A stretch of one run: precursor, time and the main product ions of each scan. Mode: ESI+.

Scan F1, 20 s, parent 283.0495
- 71.036 | 26
- 88.060 | 43
- 96.951 | 5
- 102.964 | 11
- 105.088 | 6
- 114.955 | 51
- 141.055 | 13
- 177.034 | 100
- 227.076 | 21

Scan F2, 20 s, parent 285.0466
- 71.039 | 41
- 71.061 | 5
- 73.035 | 9
- 88.065 | 28
- 90.061 | 6
- 177.043 | 64
- 179.042 | 100
- 193.121 | 2

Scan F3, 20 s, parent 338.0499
- 71.038 | 24
- 73.037 | 4
- 88.065 | 17
- 90.060 | 3
- 105.090 | 3
- 177.043 | 100
- 179.041 | 96
- 230.048 | 5
- 232.046 | 6
- 283.050 | 3
- 285.045 | 16

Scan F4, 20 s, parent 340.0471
- 71.039 | 15
- 73.035 | 8
- 88.064 | 17
- 90.062 | 7
- 105.091 | 3
- 177.041 | 29
- 179.040 | 100
- 181.037 | 33
- 196.070 | 4
- 232.046 | 4
- 234.039 | 2
- 285.048 | 5
- 287.046 | 9

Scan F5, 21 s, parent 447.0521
- 71.039 | 9
- 177.044 | 44
- 178.042 | 11
- 179.040 | 75
- 181.040 | 22
- 230.046 | 7
- 234.042 | 15
- 283.052 | 8
- 285.049 | 37
- 286.049 | 11
- 287.044 | 39
- 287.056 | 8
- 289.041 | 16
- 338.033 | 9
- 338.055 | 47
- 340.043 | 100
- 341.042 | 16
- 342.053 | 25
- 391.061 | 19
- 393.052 | 16
- 395.051 | 25
- 406.788 | 22

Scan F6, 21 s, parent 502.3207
- 89.060 | 4
- 103.041 | 10
- 117.056 | 11
- 177.121 | 11
- 179.039 | 9
- 182.002 | 11
- 183.996 | 4
- 234.998 | 5
- 236.997 | 4
- 285.045 | 5
- 290.011 | 6
- 293.162 | 6
- 339.052 | 5
- 340.049 | 8
- 341.019 | 4
- 341.062 | 4
- 342.037 | 4
- 342.995 | 7
- 485.293 | 29
- 493.336 | 6
- 496.331 | 5
- 502.323 | 100

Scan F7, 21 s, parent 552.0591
- 177.042 | 38
- 179.040 | 25
- 232.046 | 9
- 283.047 | 20
- 284.043 | 8
- 285.046 | 43
- 336.057 | 45
- 338.051 | 100
- 339.053 | 39
- 340.048 | 43
- 342.042 | 12
- 389.066 | 11
- 391.052 | 30
- 392.049 | 22
- 393.054 | 31
- 442.043 | 8
- 444.053 | 26
- 445.053 | 31
- 446.053 | 51
- 448.048 | 32
- 499.041 | 15
- 543.369 | 11

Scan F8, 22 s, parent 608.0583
- 89.060 | 34
- 112.896 | 50
- 114.896 | 33
- 133.088 | 76
- 147.097 | 37
- 191.127 | 47
- 219.031 | 48
- 232.812 | 67
- 279.173 | 37
- 338.813 | 100
- 339.392 | 32
- 393.817 | 99
- 394.783 | 35
- 446.670 | 31
- 448.652 | 28
- 473.348 | 29
- 547.334 | 31
- 559.263 | 31
- 559.317 | 87
- 577.820 | 32
- 599.362 | 97
- 603.881 | 32

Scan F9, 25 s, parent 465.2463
- 112.896 | 1
- 120.966 | 3
- 136.940 | 30
- 202.970 | 10
- 218.943 | 22
- 284.971 | 14
- 292.880 | 2
- 300.946 | 52
- 366.979 | 2
- 382.948 | 4
- 382.996 | 1
- 465.244 | 100

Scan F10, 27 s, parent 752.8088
- 136.943 | 26
- 218.938 | 32
- 292.871 | 61
- 294.878 | 65
- 294.925 | 29
- 302.946 | 24
- 316.915 | 20
- 316.927 | 28
- 318.926 | 20
- 392.854 | 18
- 392.906 | 36
- 458.885 | 19
- 474.844 | 64
- 490.829 | 25
- 556.859 | 45
- 556.900 | 21
- 572.827 | 100
- 654.395 | 23
- 654.822 | 52
- 654.851 | 38
- 654.883 | 46
- 692.768 | 24

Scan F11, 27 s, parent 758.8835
- 136.940 | 16
- 218.942 | 24
- 234.917 | 13
- 284.805 | 6
- 284.972 | 6
- 300.947 | 37
- 316.917 | 51
- 332.894 | 8
- 398.918 | 23
- 414.891 | 11
- 464.956 | 7
- 480.926 | 48
- 496.893 | 17
- 496.914 | 11
- 562.754 | 9
- 562.919 | 11
- 562.942 | 7
- 578.899 | 74
- 594.874 | 16
- 660.901 | 15
- 660.922 | 10
- 758.882 | 100

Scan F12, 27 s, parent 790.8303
- 136.940 | 17
- 218.946 | 30
- 234.917 | 43
- 292.870 | 3
- 300.948 | 3
- 316.921 | 89
- 332.897 | 47
- 398.902 | 5
- 398.926 | 17
- 414.896 | 46
- 430.886 | 7
- 496.896 | 61
- 497.038 | 3
- 512.874 | 79
- 594.811 | 8
- 594.874 | 83
- 610.845 | 65
- 692.828 | 12
- 692.852 | 34
- 741.413 | 11
- 741.452 | 4
- 790.834 | 100

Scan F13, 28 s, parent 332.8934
- 136.940 | 100
- 234.917 | 72
- 332.894 | 21

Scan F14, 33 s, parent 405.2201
- 69.035 | 3
- 93.070 | 4
- 105.071 | 34
- 106.074 | 18
- 121.065 | 23
- 122.068 | 12
- 129.054 | 5
- 147.066 | 5
- 267.124 | 7
- 268.127 | 11
- 282.105 | 2
- 370.174 | 4
- 387.179 | 2
- 388.186 | 100
- 405.221 | 42

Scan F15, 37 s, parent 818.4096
- 119.086 | 11
- 135.080 | 3
- 281.139 | 5
- 387.180 | 22
- 404.204 | 14
- 415.211 | 100
- 432.237 | 46
- 818.409 | 16

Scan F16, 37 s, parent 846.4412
- 119.086 | 12
- 135.080 | 4
- 281.138 | 9
- 295.117 | 2
- 397.200 | 2
- 415.210 | 100
- 432.236 | 40
- 846.440 | 15

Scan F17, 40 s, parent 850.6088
- 119.085 | 4
- 120.089 | 2
- 135.080 | 1
- 145.123 | 1
- 159.138 | 1
- 203.168 | 1
- 282.138 | 1
- 283.143 | 1
- 415.210 | 5
- 416.212 | 16
- 417.216 | 20
- 418.219 | 14
- 419.220 | 6
- 432.238 | 3
- 433.238 | 7
- 434.243 | 10
- 435.246 | 7
- 436.247 | 3
- 437.192 | 6
- 454.174 | 1
- 833.573 | 1
- 850.603 | 100

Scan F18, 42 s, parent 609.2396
- 116.968 | 8
- 195.035 | 100
- 609.239 | 33

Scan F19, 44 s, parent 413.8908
- 59.051 | 7
- 89.062 | 15
- 98.981 | 14
- 103.077 | 9
- 119.084 | 30
- 120.091 | 24
- 133.062 | 30
- 133.088 | 8
- 134.072 | 17
- 135.084 | 19
- 148.887 | 6
- 232.986 | 14
- 263.119 | 22
- 279.134 | 17
- 280.126 | 8
- 294.020 | 16
- 320.921 | 12
- 360.292 | 26
- 361.283 | 33
- 396.309 | 100
- 396.922 | 9
- 397.204 | 36

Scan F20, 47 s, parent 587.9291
- 59.052 | 5
- 89.063 | 5
- 115.111 | 3
- 131.104 | 3
- 133.085 | 7
- 145.122 | 3
- 147.103 | 5
- 159.138 | 6
- 177.112 | 2
- 189.147 | 3
- 293.193 | 2
- 314.743 | 2
- 381.250 | 8
- 482.368 | 2
- 500.348 | 3
- 528.087 | 3
- 528.158 | 6
- 578.908 | 3
- 579.413 | 13
- 579.441 | 2
- 582.076 | 4
- 587.924 | 100

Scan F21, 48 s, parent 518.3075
- 119.086 | 43
- 127.046 | 3
- 133.064 | 3
- 135.079 | 9
- 159.068 | 2
- 165.078 | 4
- 281.134 | 8
- 295.122 | 8
- 297.143 | 3
- 415.211 | 100
- 437.183 | 4
- 477.132 | 23
- 501.279 | 54
- 518.313 | 23

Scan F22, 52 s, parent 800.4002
- 119.085 | 10
- 135.079 | 2
- 281.138 | 6
- 313.119 | 13
- 369.182 | 56
- 386.209 | 26
- 415.209 | 100
- 432.235 | 22
- 800.412 | 17

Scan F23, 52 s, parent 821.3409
- 407.138 | 13
- 407.180 | 9
- 437.189 | 17
- 453.167 | 100
- 821.346 | 11

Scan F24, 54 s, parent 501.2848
- 59.063 | 18
- 87.094 | 2
- 119.084 | 14
- 145.118 | 3
- 249.178 | 3
- 274.279 | 3
- 283.166 | 3
- 318.991 | 4
- 415.214 | 9
- 419.178 | 5
- 440.969 | 6
- 441.136 | 11
- 448.342 | 14
- 456.279 | 11
- 466.357 | 9
- 483.381 | 5
- 484.224 | 5
- 484.345 | 9
- 484.368 | 5
- 492.341 | 4
- 495.341 | 5
- 501.292 | 100

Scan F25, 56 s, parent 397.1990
- 83.049 | 3
- 107.089 | 7
- 119.085 | 100
- 133.065 | 19
- 135.084 | 10
- 149.025 | 10
- 150.026 | 5
- 159.113 | 5
- 187.108 | 3
- 207.102 | 10
- 216.945 | 6
- 232.932 | 10
- 247.142 | 5
- 249.093 | 4
- 256.964 | 25
- 263.128 | 10
- 263.145 | 4
- 274.982 | 7
- 276.922 | 4
- 277.027 | 4
- 337.208 | 15
- 355.206 | 11

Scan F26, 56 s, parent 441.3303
- 57.072 | 4
- 59.052 | 17
- 59.063 | 8
- 89.063 | 16
- 101.062 | 5
- 101.101 | 12
- 103.078 | 5
- 115.115 | 10
- 119.090 | 14
- 131.091 | 4
- 159.138 | 17
- 172.941 | 9
- 191.126 | 12
- 205.140 | 10
- 285.716 | 9
- 321.131 | 19
- 339.242 | 13
- 358.957 | 10
- 378.313 | 14
- 380.954 | 4
- 432.818 | 64
- 441.330 | 100

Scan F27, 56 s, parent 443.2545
- 59.063 | 18
- 69.041 | 1
- 117.073 | 2
- 119.085 | 10
- 120.088 | 4
- 135.079 | 4
- 136.087 | 1
- 256.936 | 1
- 263.128 | 4
- 264.139 | 2
- 296.950 | 2
- 361.337 | 1
- 371.337 | 1
- 389.343 | 14
- 390.306 | 1
- 397.205 | 2
- 398.212 | 19
- 407.345 | 5
- 407.361 | 1
- 443.260 | 100

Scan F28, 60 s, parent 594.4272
- 59.051 | 2
- 89.061 | 2
- 133.087 | 3
- 145.122 | 2
- 147.102 | 2
- 159.137 | 4
- 161.118 | 2
- 189.145 | 2
- 191.131 | 3
- 195.035 | 6
- 196.037 | 2
- 203.163 | 3
- 233.176 | 2
- 281.154 | 3
- 443.207 | 2
- 467.157 | 5
- 512.380 | 2
- 559.311 | 2
- 577.272 | 10
- 577.308 | 2
- 585.915 | 17
- 594.430 | 100

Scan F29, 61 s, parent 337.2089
- 59.062 | 5
- 59.074 | 3
- 133.061 | 4
- 216.949 | 5
- 256.960 | 8
- 277.022 | 4
- 277.079 | 18
- 279.099 | 18
- 337.211 | 100

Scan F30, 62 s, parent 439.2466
- 59.070 | 14
- 91.054 | 21
- 111.042 | 8
- 117.070 | 16
- 119.083 | 100
- 133.065 | 32
- 151.074 | 18
- 214.959 | 63
- 240.152 | 12
- 256.960 | 12
- 256.973 | 9
- 261.120 | 18
- 305.123 | 26
- 334.948 | 27
- 353.253 | 21
- 356.223 | 14
- 379.126 | 29
- 379.183 | 15
- 403.313 | 23
- 421.353 | 15
- 422.344 | 35
- 439.250 | 81

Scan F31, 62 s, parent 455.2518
- 59.063 | 27
- 119.085 | 1
- 149.022 | 2
- 274.928 | 1
- 337.206 | 4
- 337.927 | 1
- 455.250 | 100

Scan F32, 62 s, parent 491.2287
- 59.064 | 24
- 389.233 | 5
- 473.371 | 10
- 491.232 | 100

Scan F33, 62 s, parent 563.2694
- 59.063 | 18
- 116.969 | 4
- 195.036 | 19
- 249.177 | 1
- 503.181 | 5
- 503.297 | 4
- 563.273 | 100

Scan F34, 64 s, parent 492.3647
- 59.062 | 11
- 104.105 | 13
- 145.122 | 4
- 159.132 | 6
- 173.152 | 5
- 184.072 | 43
- 195.036 | 20
- 251.051 | 26
- 307.105 | 50
- 311.199 | 6
- 353.186 | 7
- 363.171 | 100
- 363.200 | 14
- 419.231 | 50
- 419.246 | 7
- 453.291 | 5
- 474.289 | 27
- 475.228 | 32
- 475.297 | 83
- 475.377 | 18
- 483.842 | 20
- 492.368 | 60

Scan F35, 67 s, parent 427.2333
- 59.063 | 37
- 119.084 | 5
- 133.069 | 2
- 219.119 | 2
- 322.954 | 2
- 391.326 | 1
- 410.284 | 1
- 410.336 | 1
- 427.236 | 100

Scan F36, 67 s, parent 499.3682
- 59.052 | 4
- 59.063 | 17
- 101.101 | 2
- 103.077 | 9
- 133.088 | 3
- 217.172 | 2
- 219.159 | 3
- 232.154 | 7
- 287.256 | 8
- 391.985 | 2
- 490.862 | 47
- 499.374 | 100

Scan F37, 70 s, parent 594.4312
- 59.052 | 4
- 89.063 | 5
- 101.099 | 5
- 103.075 | 3
- 149.021 | 3
- 151.115 | 2
- 159.138 | 6
- 173.157 | 2
- 195.037 | 2
- 205.084 | 2
- 205.145 | 3
- 261.208 | 4
- 279.156 | 10
- 299.266 | 5
- 476.238 | 3
- 532.274 | 24
- 535.110 | 6
- 559.409 | 3
- 577.101 | 2
- 577.277 | 16
- 585.911 | 14
- 594.430 | 100

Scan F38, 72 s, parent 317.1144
- 54.989 | 1
- 81.066 | 1
- 83.089 | 1
- 98.976 | 2
- 136.932 | 3
- 161.129 | 1
- 196.915 | 5
- 196.953 | 1
- 196.986 | 2
- 246.232 | 2
- 256.963 | 21
- 264.241 | 9
- 274.977 | 1
- 282.249 | 11
- 292.993 | 3
- 300.257 | 10
- 317.114 | 100

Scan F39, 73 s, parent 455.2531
- 59.063 | 100
- 149.027 | 3
- 159.141 | 3
- 334.994 | 2
- 366.318 | 4
- 367.368 | 5
- 391.359 | 14
- 395.096 | 7
- 401.352 | 3
- 455.250 | 71

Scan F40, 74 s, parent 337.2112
- 59.063 | 100
- 145.065 | 3
- 157.014 | 2
- 202.080 | 2
- 216.952 | 13
- 255.069 | 4
- 256.969 | 20
- 279.091 | 9
- 295.041 | 6
- 337.213 | 49

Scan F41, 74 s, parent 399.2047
- 107.090 | 14
- 108.088 | 8
- 119.085 | 21
- 120.089 | 16
- 133.062 | 9
- 135.076 | 17
- 136.082 | 8
- 160.127 | 8
- 189.115 | 8
- 199.069 | 13
- 200.120 | 9
- 207.099 | 17
- 208.103 | 21
- 209.115 | 6
- 256.965 | 16
- 264.131 | 14
- 265.133 | 11
- 299.167 | 22
- 338.951 | 10
- 338.968 | 46
- 339.085 | 9
- 399.207 | 100

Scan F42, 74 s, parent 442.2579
- 85.030 | 2
- 107.089 | 3
- 119.085 | 13
- 133.066 | 6
- 135.080 | 7
- 149.100 | 3
- 157.099 | 2
- 159.120 | 3
- 171.116 | 2
- 175.130 | 3
- 199.112 | 5
- 207.100 | 7
- 233.172 | 5
- 263.128 | 26
- 397.198 | 100
- 425.309 | 15
- 442.259 | 37

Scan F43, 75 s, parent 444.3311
- 57.072 | 4
- 119.083 | 17
- 121.066 | 6
- 133.084 | 11
- 147.118 | 3
- 165.087 | 14
- 233.190 | 19
- 263.126 | 8
- 271.155 | 4
- 277.216 | 8
- 299.164 | 5
- 315.177 | 46
- 363.323 | 15
- 391.311 | 12
- 391.324 | 18
- 399.207 | 17
- 399.251 | 8
- 409.354 | 3
- 409.366 | 5
- 427.220 | 25
- 427.305 | 100
- 444.327 | 84

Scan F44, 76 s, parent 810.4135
- 135.077 | 3
- 263.127 | 6
- 291.231 | 2
- 397.199 | 100
- 414.234 | 6
- 616.172 | 33
- 793.514 | 6
- 793.546 | 3

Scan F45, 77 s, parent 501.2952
- 59.063 | 21
- 59.091 | 1
- 119.084 | 1
- 133.065 | 1
- 231.103 | 1
- 367.063 | 1
- 397.002 | 1
- 415.207 | 2
- 419.168 | 2
- 419.187 | 1
- 456.224 | 1
- 456.250 | 1
- 456.291 | 2
- 465.369 | 2
- 484.277 | 1
- 484.348 | 3
- 501.293 | 100

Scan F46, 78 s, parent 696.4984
- 59.053 | 2
- 103.078 | 4
- 115.112 | 3
- 133.088 | 5
- 145.128 | 1
- 159.139 | 1
- 173.152 | 2
- 195.037 | 10
- 196.035 | 2
- 217.175 | 2
- 249.169 | 1
- 253.085 | 5
- 361.288 | 2
- 383.293 | 2
- 400.220 | 1
- 502.303 | 4
- 606.303 | 1
- 634.209 | 5
- 679.332 | 4
- 687.997 | 12
- 694.267 | 4
- 696.496 | 100

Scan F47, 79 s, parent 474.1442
- 59.063 | 8
- 60.070 | 2
- 244.970 | 4
- 253.061 | 7
- 254.957 | 8
- 323.264 | 2
- 333.061 | 3
- 353.238 | 3
- 377.050 | 4
- 417.087 | 38
- 433.117 | 100
- 439.322 | 11
- 451.129 | 15
- 457.258 | 8
- 474.146 | 49

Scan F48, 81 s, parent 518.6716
- 104.102 | 3
- 104.113 | 10
- 119.087 | 24
- 135.084 | 17
- 165.035 | 8
- 184.072 | 100
- 185.110 | 17
- 353.193 | 24
- 459.239 | 55
- 483.349 | 21
- 483.379 | 7
- 500.320 | 14
- 501.280 | 54

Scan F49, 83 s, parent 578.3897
- 104.108 | 2
- 184.074 | 12
- 451.168 | 5
- 502.329 | 7
- 520.339 | 100
- 561.281 | 3
- 578.393 | 10

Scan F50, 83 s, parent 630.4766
- 89.063 | 4
- 133.085 | 2
- 184.071 | 4
- 309.189 | 2
- 321.751 | 2
- 436.339 | 4
- 459.276 | 5
- 459.295 | 2
- 467.688 | 4
- 518.750 | 2
- 570.264 | 2
- 570.302 | 1
- 572.327 | 11
- 572.351 | 4
- 572.371 | 2
- 572.402 | 2
- 583.280 | 1
- 600.295 | 3
- 613.403 | 4
- 613.420 | 3
- 613.451 | 9
- 630.473 | 100

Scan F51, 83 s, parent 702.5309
- 59.052 | 1
- 159.139 | 2
- 173.156 | 1
- 203.160 | 1
- 275.224 | 1
- 477.169 | 1
- 520.356 | 3
- 524.244 | 3
- 526.241 | 7
- 537.192 | 5
- 542.328 | 3
- 581.145 | 2
- 582.291 | 17
- 640.240 | 4
- 640.290 | 6
- 642.267 | 5
- 642.317 | 26
- 685.463 | 3
- 685.493 | 1
- 685.529 | 12
- 700.282 | 3
- 702.531 | 100

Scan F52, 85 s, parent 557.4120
- 59.051 | 5
- 59.061 | 4
- 133.090 | 8
- 173.152 | 6
- 189.174 | 3
- 195.034 | 10
- 205.152 | 6
- 346.283 | 5
- 371.233 | 12
- 372.228 | 4
- 392.353 | 6
- 486.411 | 7
- 497.176 | 8
- 497.234 | 3
- 504.408 | 47
- 522.362 | 6
- 522.406 | 24
- 522.422 | 43
- 522.444 | 16
- 540.430 | 30
- 548.893 | 23
- 557.413 | 100

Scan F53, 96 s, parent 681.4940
- 59.052 | 1
- 343.296 | 3
- 487.340 | 6
- 495.271 | 2
- 518.325 | 8
- 526.275 | 14
- 575.291 | 4
- 584.434 | 6
- 621.293 | 9
- 621.324 | 4
- 664.463 | 9
- 681.495 | 100

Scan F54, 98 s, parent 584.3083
- 104.108 | 5
- 133.086 | 1
- 195.037 | 3
- 196.036 | 1
- 371.043 | 2
- 371.225 | 1
- 372.051 | 2
- 421.227 | 1
- 496.335 | 3
- 497.341 | 4
- 521.433 | 2
- 524.187 | 2
- 524.269 | 1
- 525.202 | 1
- 525.241 | 21
- 525.278 | 1
- 531.435 | 2
- 534.286 | 1
- 549.449 | 4
- 567.442 | 1
- 567.461 | 2
- 584.306 | 100

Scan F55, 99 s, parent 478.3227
- 86.098 | 3
- 125.002 | 3
- 147.021 | 11
- 163.012 | 5
- 165.028 | 3
- 175.017 | 2
- 195.034 | 2
- 306.283 | 2
- 321.033 | 18
- 337.277 | 6
- 349.069 | 4
- 377.091 | 13
- 405.118 | 39
- 419.244 | 1
- 419.262 | 5
- 436.156 | 3
- 436.176 | 1
- 461.179 | 58
- 461.227 | 2
- 478.328 | 100

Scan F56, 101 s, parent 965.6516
- 459.252 | 8
- 460.248 | 9
- 496.345 | 12
- 497.342 | 6
- 518.320 | 100
- 519.323 | 87

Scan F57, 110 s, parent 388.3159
- 59.062 | 100
- 129.053 | 5
- 371.224 | 8
- 371.315 | 12
- 388.318 | 71

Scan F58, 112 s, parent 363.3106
- 59.064 | 9
- 89.060 | 22
- 124.969 | 7
- 133.085 | 18
- 155.018 | 7
- 177.109 | 14
- 186.993 | 8
- 187.012 | 4
- 195.125 | 100
- 213.020 | 4
- 225.026 | 7
- 251.047 | 12
- 281.178 | 10
- 286.222 | 22
- 303.217 | 55
- 304.220 | 8
- 321.224 | 16
- 327.226 | 8
- 327.241 | 22
- 328.258 | 5
- 346.293 | 5
- 363.307 | 70

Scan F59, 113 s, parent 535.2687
- 59.062 | 26
- 104.107 | 9
- 116.968 | 7
- 119.087 | 29
- 120.089 | 19
- 195.038 | 25
- 232.988 | 7
- 240.102 | 11
- 254.974 | 14
- 255.147 | 7
- 255.163 | 10
- 263.132 | 16
- 264.130 | 8
- 341.174 | 7
- 341.264 | 100
- 475.203 | 22
- 475.287 | 15
- 476.210 | 18
- 476.227 | 25
- 492.268 | 9
- 518.242 | 18
- 518.266 | 86

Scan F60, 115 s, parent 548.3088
- 104.105 | 1
- 116.970 | 3
- 119.087 | 2
- 120.088 | 2
- 162.959 | 4
- 184.074 | 22
- 195.033 | 3
- 249.118 | 3
- 337.156 | 1
- 407.307 | 3
- 451.353 | 5
- 485.278 | 2
- 488.217 | 2
- 489.233 | 17
- 489.262 | 7
- 507.134 | 2
- 507.150 | 3
- 530.365 | 5
- 531.178 | 4
- 531.196 | 4
- 531.272 | 8
- 548.308 | 100

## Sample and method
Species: Homo sapiens
This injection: treatment: before aromatase inhibitor therapy; time: baseline; method: positive mode; material: serum; clinical group: stopped therapy within 6 months due to arthralgia
Study: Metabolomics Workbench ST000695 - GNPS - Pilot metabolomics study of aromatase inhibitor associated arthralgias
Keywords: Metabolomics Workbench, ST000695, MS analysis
